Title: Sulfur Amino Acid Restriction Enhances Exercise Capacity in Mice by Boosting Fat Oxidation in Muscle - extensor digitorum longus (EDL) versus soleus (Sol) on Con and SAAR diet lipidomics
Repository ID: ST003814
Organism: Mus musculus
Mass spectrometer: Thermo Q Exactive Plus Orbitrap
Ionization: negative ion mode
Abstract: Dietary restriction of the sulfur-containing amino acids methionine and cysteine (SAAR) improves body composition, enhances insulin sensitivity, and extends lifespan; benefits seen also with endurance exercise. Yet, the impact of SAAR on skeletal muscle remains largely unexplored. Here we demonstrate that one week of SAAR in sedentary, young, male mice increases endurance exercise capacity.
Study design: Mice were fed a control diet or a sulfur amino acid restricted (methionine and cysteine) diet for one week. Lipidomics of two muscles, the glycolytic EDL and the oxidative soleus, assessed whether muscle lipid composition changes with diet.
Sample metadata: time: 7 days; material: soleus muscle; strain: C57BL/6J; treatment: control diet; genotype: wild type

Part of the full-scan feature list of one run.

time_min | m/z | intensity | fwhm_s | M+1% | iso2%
13.02 | 874.559 | 2.7e5 | 10 | - | -
13.02 | 709.528 | 2.2e5 | 13 | 59 | -
13.02 | 938.512 | 1.7e5 | 7 | 60 | -
13.02 | 997.764 | 1.7e5 | 25 | - | -
13.02 | 611.411 | 1.7e5 | 11 | 64 | -
13.04 | 535.509 | 4.0e5 | 14 | 38 | -
13.04 | 473.385 | 3.8e5 | 10 | 33 | -
13.04 | 737.285 | 2.0e5 | 7 | - | -
13.04 | 663.594 | 1.6e5 | 17 | 37 | -
13.04 | 710.266 | 1.4e5 | 7 | - | -
13.04 | 381.337 | 1.3e5 | 10 | - | -
13.04 | 328.286 | 1.2e5 | 8 | - | -
13.04 | 830.534 | 1.2e5 | 10 | - | -
13.07 | 430.332 | 6.9e5 | 10 | 36 | -
13.07 | 537.380 | 6.6e5 | 11 | 39 | -
13.07 | 776.545 | 5.6e5 | 13 | 46 | -
13.07 | 623.562 | 2.2e5 | 14 | 63 | -
13.07 | 796.548 | 1.3e5 | 10 | - | -
13.09 | 745.609 | 5.9e5 | 21 | - | -
13.09 | 510.395 | 3.9e5 | 8 | 42 | -
13.09 | 685.396 | 1.9e5 | 15 | 62 | -
13.09 | 947.911 | 1.9e5 | 8 | - | -
13.09 | 621.583 | 1.4e5 | 12 | - | -
13.09 | 725.427 | 1.3e5 | 7 | - | -
13.09 | 989.831 | 1.2e5 | 7 | - | -
13.11 | 932.601 | 9.2e5 | 8 | 55 | 25
13.11 | 821.533 | 9.1e5 | 10 | - | -
13.11 | 737.538 | 9.0e5 | 11 | 53 | 38
13.11 | 461.364 | 6.3e5 | 11 | 37 | -
13.11 | 777.632 | 5.7e5 | 10 | 45 | -
13.11 | 521.384 | 5.3e5 | 11 | 42 | -
13.11 | 803.654 | 2.8e5 | 8 | 45 | -
13.11 | 605.551 | 2.4e5 | 28 | 46 | -
13.11 | 424.062 | 2.3e5 | 10 | - | -
13.11 | 748.571 | 2.2e5 | 7 | - | -
13.11 | 739.407 | 1.8e5 | 7 | - | -
13.11 | 663.638 | 1.8e5 | 11 | 60 | -
13.11 | 753.673 | 1.6e5 | 7 | - | -
13.11 | 975.816 | 1.5e5 | 12 | 53 | -
13.11 | 919.880 | 1.2e5 | 7 | - | -
13.11 | 985.831 | 1.1e5 | 6 | - | -
13.14 | 808.491 | 4.0e5 | 10 | 44 | -
13.14 | 902.553 | 3.7e5 | 11 | 49 | -
13.14 | 686.477 | 3.7e5 | 14 | 44 | -
13.14 | 732.294 | 2.9e5 | 8 | - | -
13.14 | 918.586 | 2.8e5 | 11 | 72 | -
13.14 | 551.540 | 2.7e5 | 14 | 32 | -
13.14 | 426.059 | 1.7e5 | 6 | - | -
13.14 | 788.660 | 1.7e5 | 11 | - | -
13.14 | 770.535 | 1.6e5 | 7 | - | -
13.14 | 866.537 | 1.5e5 | 10 | - | -
13.14 | 653.573 | 1.3e5 | 22 | - | -
13.14 | 501.395 | 1.1e5 | 12 | - | -
13.14 | 956.849 | 1.1e5 | 10 | - | -
13.16 | 838.516 | 5.8e5 | 14 | - | -
13.16 | 839.519 | 5.0e5 | 10 | 55 | 25
13.16 | 760.923 | 3.1e5 | 11 | - | -
13.16 | 437.400 | 2.3e5 | 42 | - | -
13.16 | 600.330 | 2.1e5 | 6 | - | -
13.16 | 487.261 | 1.8e5 | 10 | - | -
13.16 | 567.282 | 1.5e5 | 6 | - | -
13.16 | 745.966 | 1.3e5 | 15 | - | -
13.16 | 282.280 | 1.2e5 | 12 | - | -
13.18 | 655.421 | 9.4e5 | 8 | 33 | -
13.18 | 975.943 | 8.9e5 | 8 | 69 | 29
13.18 | 967.879 | 5.7e5 | 12 | 64 | -
13.18 | 787.619 | 4.5e5 | 10 | 45 | -
13.18 | 773.639 | 3.8e5 | 12 | - | -
13.18 | 808.550 | 3.5e5 | 11 | 59 | -
13.18 | 519.478 | 3.4e5 | 10 | 55 | -
13.18 | 314.314 | 3.0e5 | 8 | - | -
13.18 | 588.478 | 2.8e5 | 8 | 44 | -
13.18 | 982.774 | 2.6e5 | 11 | - | -
13.18 | 981.768 | 2.6e5 | 15 | - | -
13.18 | 771.625 | 2.5e5 | 11 | 59 | -
13.18 | 815.646 | 2.0e5 | 8 | - | -
13.18 | 801.637 | 2.0e5 | 10 | - | -
13.18 | 612.272 | 1.8e5 | 8 | - | -
13.18 | 651.594 | 1.8e5 | 17 | - | -
13.18 | 742.962 | 1.8e5 | 8 | 75 | -
13.18 | 284.259 | 1.6e5 | 8 | - | -
13.18 | 488.257 | 1.5e5 | 6 | - | -
13.18 | 821.644 | 1.5e5 | 6 | - | -
13.18 | 648.249 | 1.4e5 | 21 | - | -
13.18 | 866.495 | 1.2e5 | 10 | - | -
13.18 | 315.319 | 1.1e5 | 6 | - | -
13.21 | 924.572 | 5.5e5 | 8 | 69 | -
13.21 | 750.305 | 4.9e5 | 10 | 41 | -
13.21 | 639.443 | 4.7e5 | 10 | 47 | -
13.21 | 744.280 | 4.5e5 | 10 | 55 | -
13.21 | 794.535 | 3.4e5 | 10 | 44 | -
13.21 | 939.848 | 3.2e5 | 19 | 83 | -
13.21 | 841.598 | 3.1e5 | 8 | 54 | -
13.21 | 991.936 | 2.4e5 | 10 | 80 | -
13.21 | 645.580 | 2.4e5 | 7 | - | -
13.21 | 807.631 | 2.3e5 | 14 | 69 | -
13.21 | 747.260 | 2.1e5 | 14 | - | -
13.21 | 818.609 | 1.9e5 | 8 | - | -
13.21 | 567.535 | 1.7e5 | 6 | - | -
13.21 | 407.283 | 1.7e5 | 10 | - | -
13.21 | 745.939 | 1.6e5 | 8 | - | -
13.21 | 679.624 | 1.5e5 | 11 | - | -
13.21 | 617.552 | 1.5e5 | 22 | - | -
13.21 | 798.534 | 1.4e5 | 14 | - | -
13.21 | 389.308 | 1.4e5 | 7 | - | -
13.23 | 683.606 | 6.4e5 | 12 | 45 | -
13.23 | 654.303 | 3.3e5 | 8 | - | -
13.23 | 949.765 | 3.2e5 | 14 | 72 | -
13.23 | 720.207 | 1.7e5 | 14 | - | -
13.23 | 595.566 | 1.3e5 | 8 | - | -
13.23 | 813.636 | 1.2e5 | 12 | - | -
13.23 | 777.587 | 1.1e5 | 19 | - | -
13.23 | 615.443 | 1.1e5 | 7 | - | -
13.23 | 801.548 | 1.0e5 | 15 | - | -
13.25 | 860.544 | 5.6e5 | 11 | - | -
13.25 | 540.276 | 2.2e5 | 8 | - | -
13.25 | 977.795 | 1.3e5 | 22 | - | -
13.25 | 710.477 | 1.3e5 | 8 | - | -
13.25 | 718.646 | 1.1e5 | 7 | - | -
13.28 | 740.500 | 6.4e5 | 10 | 42 | 37
13.28 | 479.374 | 5.6e5 | 10 | 33 | -
13.28 | 549.416 | 4.2e5 | 10 | 40 | -
13.28 | 750.532 | 2.7e5 | 17 | 46 | -
13.28 | 765.222 | 1.5e5 | 8 | - | -
13.28 | 792.513 | 1.2e5 | 7 | - | -
13.30 | 846.548 | 9.2e5 | 10 | 51 | -
13.30 | 493.263 | 4.9e5 | 10 | 29 | -
13.30 | 896.562 | 3.9e5 | 14 | 50 | -
13.30 | 367.322 | 3.9e5 | 8 | - | -
13.30 | 690.509 | 2.8e5 | 10 | 56 | -
13.30 | 800.546 | 2.5e5 | 11 | - | -
13.30 | 767.519 | 2.4e5 | 8 | - | -
13.30 | 790.515 | 2.4e5 | 15 | - | -
13.30 | 774.573 | 1.6e5 | 10 | - | -
13.30 | 775.577 | 1.3e5 | 8 | - | -
13.30 | 900.572 | 1.3e5 | 18 | - | -
13.30 | 763.882 | 1.3e5 | 8 | - | -
13.30 | 772.492 | 1.3e5 | 6 | - | -
13.32 | 519.347 | 3.9e5 | 10 | 34 | -
13.32 | 824.545 | 3.4e5 | 11 | 50 | -
13.32 | 425.364 | 2.9e5 | 10 | - | -
13.32 | 213.149 | 2.0e5 | 44 | - | -
13.32 | 579.336 | 1.8e5 | 7 | - | -
13.32 | 609.438 | 1.5e5 | 14 | - | -
13.32 | 531.405 | 1.4e5 | 14 | - | -
13.32 | 899.566 | 1.2e5 | 6 | - | -
13.32 | 257.239 | 1.1e5 | 36 | - | -
13.34 | 812.544 | 7.5e5 | 12 | 47 | -
13.34 | 659.512 | 1.8e5 | 10 | - | -
13.34 | 649.578 | 1.1e5 | 26 | - | -
13.37 | 842.496 | 4.8e5 | 8 | 52 | -
13.37 | 920.561 | 4.3e5 | 8 | 54 | -
13.37 | 643.555 | 2.7e5 | 11 | 36 | -
13.37 | 670.574 | 2.3e5 | 10 | - | -
13.37 | 924.595 | 2.3e5 | 8 | 70 | -
13.37 | 932.562 | 2.0e5 | 8 | - | -
13.37 | 994.578 | 1.5e5 | 8 | - | -
13.37 | 893.610 | 1.2e5 | 7 | - | -
13.37 | 445.369 | 1.1e5 | 56 | - | -
13.39 | 619.567 | 8.0e5 | 14 | 55 | 21
13.39 | 968.578 | 6.5e5 | 14 | 55 | -
13.39 | 667.600 | 6.2e5 | 11 | 44 | -
13.39 | 547.509 | 3.4e5 | 12 | 37 | -
13.39 | 611.411 | 2.8e5 | 14 | 53 | -
13.39 | 612.521 | 1.5e5 | 11 | - | -
13.39 | 946.534 | 1.4e5 | 14 | - | -
13.41 | 826.561 | 6.6e5 | 13 | 47 | 42
13.41 | 762.633 | 5.6e5 | 11 | - | -
13.41 | 858.564 | 4.6e5 | 10 | - | -
13.41 | 749.534 | 4.2e5 | 10 | - | -
13.41 | 223.028 | 3.9e5 | 10 | - | -
13.41 | 521.494 | 3.2e5 | 12 | 41 | -
13.41 | 239.060 | 1.4e5 | 7 | - | -
13.41 | 742.667 | 1.4e5 | 14 | - | -
13.41 | 467.303 | 1.2e5 | 32 | - | -
13.41 | 854.562 | 1.1e5 | 12 | - | -
13.41 | 585.502 | 1.1e5 | 7 | - | -
13.44 | 874.562 | 7.5e5 | 15 | 62 | -
13.44 | 891.549 | 3.5e5 | 13 | 63 | -
13.44 | 787.656 | 2.9e5 | 38 | - | -
13.44 | 535.436 | 2.4e5 | 10 | - | -
13.44 | 721.643 | 2.2e5 | 19 | 62 | -
13.44 | 565.556 | 2.2e5 | 13 | 49 | -
13.44 | 815.648 | 1.5e5 | 13 | - | -
13.44 | 537.488 | 1.1e5 | 28 | - | -
13.46 | 813.597 | 5.9e5 | 19 | 52 | 12
13.46 | 775.618 | 3.0e5 | 29 | 52 | -
13.46 | 615.443 | 2.6e5 | 8 | - | -
13.46 | 725.640 | 2.3e5 | 17 | - | -
13.46 | 489.395 | 1.7e5 | 7 | - | -
13.46 | 611.453 | 1.4e5 | 11 | - | -
13.46 | 593.515 | 1.3e5 | 10 | - | -
13.46 | 817.630 | 1.2e5 | 15 | - | -
13.46 | 802.639 | 1.0e5 | 11 | - | -
13.48 | 745.609 | 8.5e5 | 13 | - | -
13.48 | 522.358 | 5.2e5 | 10 | 38 | -
13.48 | 816.528 | 1.6e5 | 10 | - | -
13.48 | 955.843 | 1.4e5 | 14 | - | -
13.48 | 810.402 | 1.2e5 | 6 | - | -
13.51 | 220.147 | 7.3e5 | 15 | 15 | -
13.51 | 922.578 | 3.5e5 | 13 | 48 | -
13.51 | 449.254 | 3.3e5 | 10 | - | -
13.51 | 414.374 | 2.7e5 | 8 | - | -
13.51 | 578.137 | 1.8e5 | 8 | - | -
13.51 | 831.645 | 1.5e5 | 15 | - | -
13.51 | 803.614 | 1.4e5 | 29 | - | -
13.51 | 305.179 | 1.4e5 | 7 | - | -
13.51 | 984.878 | 1.1e5 | 11 | - | -
13.51 | 438.078 | 1.1e5 | 7 | - | -
13.53 | 794.536 | 3.5e5 | 13 | - | -
13.53 | 662.477 | 3.2e5 | 11 | 37 | -
13.53 | 662.328 | 2.5e5 | 10 | - | -
13.53 | 698.308 | 2.2e5 | 19 | - | -
13.53 | 737.674 | 1.5e5 | 7 | - | -
13.53 | 750.305 | 1.3e5 | 7 | - | -
13.53 | 659.550 | 1.3e5 | 24 | - | -
13.53 | 536.512 | 1.2e5 | 11 | - | -
13.55 | 776.548 | 8.1e5 | 11 | 34 | -
13.55 | 739.586 | 5.4e5 | 60 | - | -
13.55 | 822.529 | 3.9e5 | 11 | 40 | -
13.55 | 593.551 | 3.2e5 | 10 | 54 | -
13.55 | 677.610 | 2.7e5 | 21 | 53 | -
13.55 | 789.834 | 2.1e5 | 10 | - | -
13.55 | 802.537 | 2.0e5 | 7 | - | -
13.55 | 793.625 | 1.7e5 | 18 | - | -
13.55 | 601.427 | 1.6e5 | 13 | - | -
13.55 | 492.325 | 1.3e5 | 7 | - | -
13.55 | 777.663 | 1.1e5 | 18 | - | -
13.58 | 775.550 | 8.2e5 | 10 | - | -
13.58 | 716.523 | 5.6e5 | 11 | 42 | -
13.58 | 639.442 | 4.8e5 | 17 | 46 | -
13.58 | 383.353 | 3.7e5 | 17 | 25 | -
13.58 | 758.579 | 3.6e5 | 8 | - | -
13.58 | 791.269 | 3.1e5 | 14 | - | -
13.58 | 487.400 | 2.8e5 | 7 | - | -
13.58 | 451.416 | 2.3e5 | 14 | - | -
13.58 | 789.869 | 2.2e5 | 7 | - | -
13.58 | 786.303 | 2.2e5 | 7 | - | -
13.58 | 769.647 | 1.5e5 | 14 | - | -
13.58 | 250.145 | 1.2e5 | 72 | - | -
13.58 | 633.583 | 1.2e5 | 32 | - | -
13.58 | 668.656 | 1.2e5 | 7 | - | -
13.58 | 545.478 | 1.2e5 | 21 | - | -
13.58 | 608.246 | 1.2e5 | 6 | - | -
13.60 | 748.493 | 6.2e5 | 10 | 46 | -
13.60 | 627.442 | 5.2e5 | 13 | 37 | -
13.60 | 793.534 | 4.4e5 | 11 | - | -
13.60 | 312.291 | 4.1e5 | 10 | - | -
13.60 | 640.304 | 2.7e5 | 8 | - | -
13.60 | 516.288 | 2.4e5 | 8 | - | -
13.60 | 700.915 | 2.2e5 | 10 | - | -
13.60 | 924.574 | 1.8e5 | 8 | - | -
13.60 | 896.541 | 1.8e5 | 6 | - | -
13.60 | 857.595 | 1.6e5 | 15 | - | -
13.60 | 954.566 | 1.6e5 | 10 | - | -
13.60 | 795.538 | 1.3e5 | 15 | - | -
13.60 | 255.197 | 1.2e5 | 75 | - | -
13.60 | 519.405 | 1.2e5 | 10 | - | -
13.60 | 661.506 | 1.2e5 | 7 | - | -
13.60 | 288.995 | 1.1e5 | 11 | - | -
13.62 | 686.310 | 9.4e5 | 10 | 32 | 37
13.62 | 409.311 | 9.0e5 | 10 | 37 | -
13.62 | 703.299 | 8.3e5 | 8 | 32 | -
13.62 | 938.591 | 8.3e5 | 11 | 71 | 32
13.62 | 828.577 | 8.0e5 | 11 | 50 | -
13.62 | 810.543 | 6.8e5 | 11 | 60 | -
13.62 | 676.280 | 5.8e5 | 8 | 35 | 35
13.62 | 709.432 | 5.1e5 | 14 | 39 | -
13.62 | 757.646 | 4.9e5 | 21 | 54 | -
13.62 | 744.592 | 3.2e5 | 7 | - | -
13.62 | 476.276 | 1.9e5 | 8 | - | -
13.62 | 680.317 | 1.8e5 | 10 | - | -
13.65 | 718.482 | 7.1e5 | 10 | 44 | -
13.65 | 737.496 | 6.1e5 | 10 | - | -
13.65 | 655.421 | 5.7e5 | 21 | 41 | -
13.65 | 768.497 | 5.0e5 | 15 | 63 | -
13.65 | 751.577 | 2.8e5 | 63 | 55 | 45
13.65 | 848.581 | 1.4e5 | 7 | - | -
13.65 | 496.282 | 1.3e5 | 6 | - | -
13.65 | 708.623 | 1.3e5 | 24 | - | -
13.65 | 833.553 | 1.1e5 | 10 | - | -
13.67 | 852.576 | 9.1e5 | 11 | 48 | -
13.67 | 563.541 | 6.0e5 | 10 | 44 | -
13.67 | 439.379 | 3.9e5 | 10 | 28 | -
13.67 | 284.260 | 2.7e5 | 10 | - | -
13.67 | 778.596 | 2.5e5 | 11 | - | -
13.67 | 733.602 | 2.3e5 | 14 | 54 | -
13.67 | 850.510 | 1.4e5 | 6 | - | -
13.67 | 650.618 | 1.4e5 | 13 | - | -
13.67 | 831.557 | 1.4e5 | 7 | - | -
13.67 | 309.101 | 1.4e5 | 14 | - | -
13.67 | 298.156 | 1.1e5 | 7 | - | -
13.67 | 263.950 | 1.1e5 | 8 | - | -
13.69 | 840.620 | 5.5e5 | 10 | 28 | -
13.69 | 892.597 | 5.5e5 | 10 | 28 | -
13.69 | 835.535 | 5.4e5 | 10 | - | -
13.69 | 407.389 | 5.3e5 | 10 | 34 | -
13.69 | 787.203 | 4.0e5 | 14 | - | -
13.69 | 598.504 | 3.9e5 | 11 | 32 | -
13.69 | 574.460 | 3.6e5 | 7 | 46 | -
13.69 | 601.481 | 3.1e5 | 6 | - | -
13.69 | 734.311 | 2.9e5 | 11 | 35 | -
13.69 | 538.483 | 2.8e5 | 11 | 31 | -
13.69 | 950.515 | 2.7e5 | 6 | - | -
13.69 | 844.469 | 2.4e5 | 6 | - | -
13.69 | 786.802 | 2.3e5 | 14 | - | -
13.69 | 805.608 | 2.3e5 | 6 | 74 | -
13.69 | 880.607 | 1.9e5 | 14 | 45 | -
13.69 | 467.447 | 1.7e5 | 29 | - | -
13.69 | 733.566 | 1.5e5 | 31 | - | -
13.69 | 886.504 | 1.4e5 | 7 | - | -
13.69 | 862.593 | 1.4e5 | 13 | - | -
13.69 | 871.483 | 1.3e5 | 6 | - | -
13.72 | 532.379 | 3.7e5 | 10 | - | -
13.72 | 707.620 | 2.6e5 | 22 | - | -
13.72 | 465.431 | 2.3e5 | 17 | - | -
13.72 | 426.337 | 1.7e5 | 7 | - | -
13.72 | 704.021 | 1.4e5 | 40 | - | -
13.74 | 326.270 | 2.2e5 | 7 | - | -
13.74 | 559.437 | 1.8e5 | 7 | - | -
13.76 | 533.421 | 3.4e5 | 8 | - | -
13.76 | 509.294 | 1.8e5 | 10 | - | -
13.76 | 568.495 | 1.6e5 | 7 | - | -
13.78 | 577.447 | 8.8e5 | 11 | 35 | -
13.78 | 522.358 | 8.0e5 | 10 | 35 | -
13.78 | 679.625 | 5.0e5 | 22 | 44 | -
13.78 | 869.591 | 2.3e5 | 8 | - | -
13.78 | 694.483 | 1.6e5 | 10 | - | -
13.78 | 446.327 | 1.5e5 | 7 | - | -
13.78 | 676.986 | 1.2e5 | 28 | - | -
13.78 | 670.482 | 1.2e5 | 12 | - | -
13.78 | 908.556 | 1.2e5 | 7 | - | -
13.81 | 872.580 | 4.9e5 | 15 | 59 | -
13.81 | 292.025 | 4.1e5 | 12 | - | -
13.81 | 742.481 | 1.7e5 | 6 | - | -
13.81 | 880.568 | 1.3e5 | 8 | - | -
13.81 | 971.624 | 1.3e5 | 7 | - | -
13.81 | 216.272 | 1.3e5 | 7 | - | -
13.81 | 869.555 | 1.1e5 | 8 | - | -
13.83 | 865.371 | 8.2e5 | 11 | 55 | -
13.83 | 709.646 | 5.4e5 | 12 | - | -
13.83 | 802.562 | 5.2e5 | 12 | 55 | -
13.83 | 787.655 | 3.9e5 | 14 | 59 | -
13.83 | 822.565 | 3.6e5 | 14 | 53 | -
13.83 | 815.830 | 3.0e5 | 11 | - | -
13.83 | 812.558 | 2.4e5 | 7 | - | -
13.83 | 894.584 | 1.9e5 | 10 | 56 | -
13.83 | 659.597 | 1.5e5 | 11 | - | -
13.83 | 985.881 | 1.3e5 | 10 | - | -
13.83 | 281.176 | 1.1e5 | 11 | - | -
13.83 | 969.888 | 1.1e5 | 8 | - | -
13.85 | 792.532 | 4.1e5 | 10 | - | -
13.85 | 341.269 | 3.4e5 | 12 | - | -
13.85 | 249.149 | 2.2e5 | 14 | - | -
13.85 | 817.306 | 1.9e5 | 11 | - | -
13.85 | 763.680 | 1.6e5 | 12 | - | -
13.85 | 758.953 | 1.3e5 | 15 | - | -
13.88 | 773.640 | 5.1e5 | 14 | - | -
13.88 | 593.441 | 2.6e5 | 14 | - | -
13.88 | 755.651 | 1.8e5 | 7 | - | -
13.88 | 291.989 | 1.5e5 | 10 | - | -
13.90 | 762.635 | 6.6e5 | 12 | 22 | -
13.90 | 710.650 | 2.8e5 | 11 | - | -
13.90 | 299.186 | 1.2e5 | 12 | - | -
13.92 | 789.636 | 7.7e5 | 12 | 51 | -
13.92 | 983.874 | 5.4e5 | 12 | 74 | -
13.92 | 955.844 | 4.2e5 | 12 | 82 | 26
13.92 | 898.577 | 4.0e5 | 22 | 56 | -
13.92 | 607.566 | 3.9e5 | 15 | 51 | -
13.92 | 967.881 | 3.7e5 | 11 | 91 | -
13.92 | 692.324 | 3.4e5 | 11 | - | -
13.92 | 939.849 | 3.3e5 | 11 | - | -
13.92 | 701.584 | 2.9e5 | 11 | 46 | -
13.92 | 449.254 | 2.3e5 | 17 | - | -
13.92 | 641.307 | 2.0e5 | 6 | - | -
13.92 | 791.413 | 1.8e5 | 7 | - | -
13.92 | 493.462 | 1.5e5 | 12 | - | -
13.92 | 804.653 | 1.4e5 | 10 | - | -
13.92 | 777.697 | 1.3e5 | 18 | - | -
13.92 | 565.519 | 1.3e5 | 15 | - | -
13.92 | 689.646 | 1.1e5 | 11 | - | -
13.92 | 395.244 | 1.1e5 | 18 | - | -
13.95 | 488.379 | 9.3e5 | 4 | - | -
13.95 | 751.695 | 8.3e5 | 17 | 59 | 17
13.95 | 775.619 | 7.7e5 | 12 | 55 | -
13.95 | 696.498 | 7.6e5 | 7 | 47 | -
13.95 | 395.389 | 6.9e5 | 57 | 26 | -
13.95 | 365.267 | 6.6e5 | 6 | - | -
13.95 | 435.202 | 6.6e5 | 7 | - | -
13.95 | 922.578 | 5.0e5 | 10 | 50 | -
13.95 | 337.236 | 4.9e5 | 7 | - | -
13.95 | 513.489 | 4.7e5 | 11 | 40 | -
13.95 | 750.510 | 4.5e5 | 7 | 48 | -
13.95 | 487.327 | 3.5e5 | 10 | - | -
13.95 | 242.176 | 3.4e5 | 7 | - | -
13.95 | 801.639 | 3.1e5 | 6 | - | -
13.95 | 437.342 | 2.9e5 | 8 | - | -
13.95 | 771.625 | 2.8e5 | 7 | - | -
13.95 | 726.508 | 2.7e5 | 11 | - | -
13.95 | 439.358 | 2.6e5 | 8 | - | -
